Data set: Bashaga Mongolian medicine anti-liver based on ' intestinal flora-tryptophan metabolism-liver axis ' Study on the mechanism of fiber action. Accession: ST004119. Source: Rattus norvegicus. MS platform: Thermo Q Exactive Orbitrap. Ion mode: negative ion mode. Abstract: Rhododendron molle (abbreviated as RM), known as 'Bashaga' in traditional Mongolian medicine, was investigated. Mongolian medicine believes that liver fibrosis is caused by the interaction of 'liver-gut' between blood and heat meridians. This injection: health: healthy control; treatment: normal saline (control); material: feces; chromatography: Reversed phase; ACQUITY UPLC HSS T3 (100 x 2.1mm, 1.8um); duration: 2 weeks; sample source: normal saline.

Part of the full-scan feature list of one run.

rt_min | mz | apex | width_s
11.19 | 202.8567 | 1.3e5 | 34
11.19 | 408.7910 | 1.2e5 | 32
11.19 | 367.9182 | 1.2e5 | 28
11.19 | 626.7933 | 7.3e4 | 17
11.19 | 237.8168 | 7.3e4 | 38
11.19 | 220.8216 | 7.0e4 | 30
11.19 | 214.9528 | 6.9e4 | 47
11.19 | 280.9751 | 6.3e4 | 15
11.19 | 376.8532 | 6.2e4 | 32
11.19 | 227.8300 | 5.2e4 | 13
11.19 | 393.8432 | 5.1e4 | 34
11.19 | 324.8133 | 3.5e4 | 36
11.19 | 228.9042 | 3.0e4 | 11
11.22 | 431.1902 | 2.8e5 | 15
11.22 | 353.1637 | 1.7e5 | 13
11.22 | 160.9345 | 1.0e5 | 13
11.22 | 621.4727 | 7.5e4 | 17
11.22 | 185.9680 | 7.5e4 | 66
11.22 | 218.9007 | 3.0e4 | 11
11.26 | 523.0707 | 2.0e5 | 9
11.26 | 499.3100 | 1.9e5 | 19
11.26 | 394.3326 | 1.9e5 | 15
11.26 | 387.9348 | 1.1e5 | 38
11.26 | 199.9110 | 7.1e4 | 28
11.26 | 134.9205 | 6.0e4 | 24
11.26 | 481.3317 | 5.2e4 | 9
11.29 | 198.8637 | 3.1e5 | 17
11.29 | 456.8391 | 1.9e5 | 23
11.29 | 374.8797 | 1.2e5 | 17
11.29 | 199.8043 | 1.2e5 | 28
11.29 | 452.8958 | 8.1e4 | 17
11.29 | 397.8131 | 7.7e4 | 13
11.29 | 760.5180 | 6.4e4 | 79
11.29 | 520.8828 | 6.1e4 | 26
11.29 | 289.9021 | 5.8e4 | 43
11.29 | 334.9742 | 2.4e4 | 38
11.33 | 118.9256 | 4.4e5 | 15
11.33 | 153.8675 | 2.4e5 | 28
11.33 | 197.8072 | 2.0e5 | 38
11.33 | 195.8102 | 1.8e5 | 23
11.33 | 155.8646 | 1.7e5 | 17
11.33 | 232.8250 | 1.3e5 | 9
11.33 | 203.9038 | 6.3e4 | 6
11.33 | 100.9246 | 6.2e4 | 19
11.37 | 216.8798 | 4.9e5 | 17
11.37 | 138.8890 | 4.0e5 | 11
11.37 | 160.0241 | 3.0e5 | 34
11.37 | 525.3251 | 2.7e5 | 13
11.37 | 194.9052 | 2.5e5 | 11
11.37 | 218.8758 | 2.4e5 | 15
11.37 | 166.0218 | 2.1e5 | 34
11.37 | 379.1564 | 1.6e5 | 15
11.37 | 219.8717 | 9.4e4 | 51
11.37 | 167.8358 | 8.6e4 | 13
11.37 | 302.9571 | 6.8e4 | 11
11.37 | 442.8672 | 3.6e4 | 19
11.37 | 139.9282 | 2.3e4 | 17
11.40 | 309.1743 | 3.9e5 | 11
11.40 | 115.9237 | 2.7e5 | 66
11.40 | 132.8667 | 2.6e5 | 34
11.40 | 539.0575 | 2.1e5 | 11
11.40 | 148.9691 | 2.0e5 | 21
11.40 | 575.4636 | 1.6e5 | 9
11.40 | 147.9619 | 1.6e5 | 9
11.40 | 509.2942 | 1.5e5 | 9
11.40 | 136.0253 | 1.3e5 | 17
11.40 | 654.4571 | 1.2e5 | 11
11.40 | 180.8409 | 1.1e5 | 13
11.40 | 115.9138 | 1.0e5 | 45
11.40 | 115.9537 | 9.5e4 | 24
11.40 | 676.4396 | 9.3e4 | 11
11.40 | 220.8726 | 8.7e4 | 15
11.40 | 671.5252 | 7.9e4 | 11
11.40 | 202.9283 | 6.7e4 | 26
11.40 | 523.3097 | 4.8e4 | 19
11.44 | 325.1842 | 3.4e5 | 45
11.44 | 573.4521 | 2.7e5 | 15
11.44 | 133.9224 | 2.3e5 | 38
11.44 | 479.2838 | 2.3e5 | 32
11.44 | 176.8425 | 2.1e5 | 13
11.44 | 226.9087 | 1.9e5 | 17
11.44 | 134.8880 | 1.9e5 | 9
11.44 | 396.1461 | 1.9e5 | 34
11.44 | 356.0471 | 1.8e5 | 13
11.44 | 159.9181 | 1.8e5 | 47
11.44 | 423.3481 | 1.8e5 | 9
11.44 | 549.0864 | 1.8e5 | 11
11.44 | 178.8427 | 1.6e5 | 36
11.44 | 400.1476 | 1.6e5 | 9
11.44 | 248.9215 | 1.6e5 | 36
11.44 | 248.9602 | 1.4e5 | 9
11.44 | 146.9266 | 1.4e5 | 36
11.44 | 495.2785 | 1.2e5 | 26
11.44 | 571.4365 | 1.1e5 | 15
11.44 | 435.9056 | 1.1e5 | 45
11.44 | 145.9256 | 1.1e5 | 45
11.44 | 137.9657 | 1.0e5 | 11
11.44 | 130.9279 | 9.5e4 | 15
11.44 | 177.9077 | 9.3e4 | 28
11.44 | 557.3152 | 9.2e4 | 9
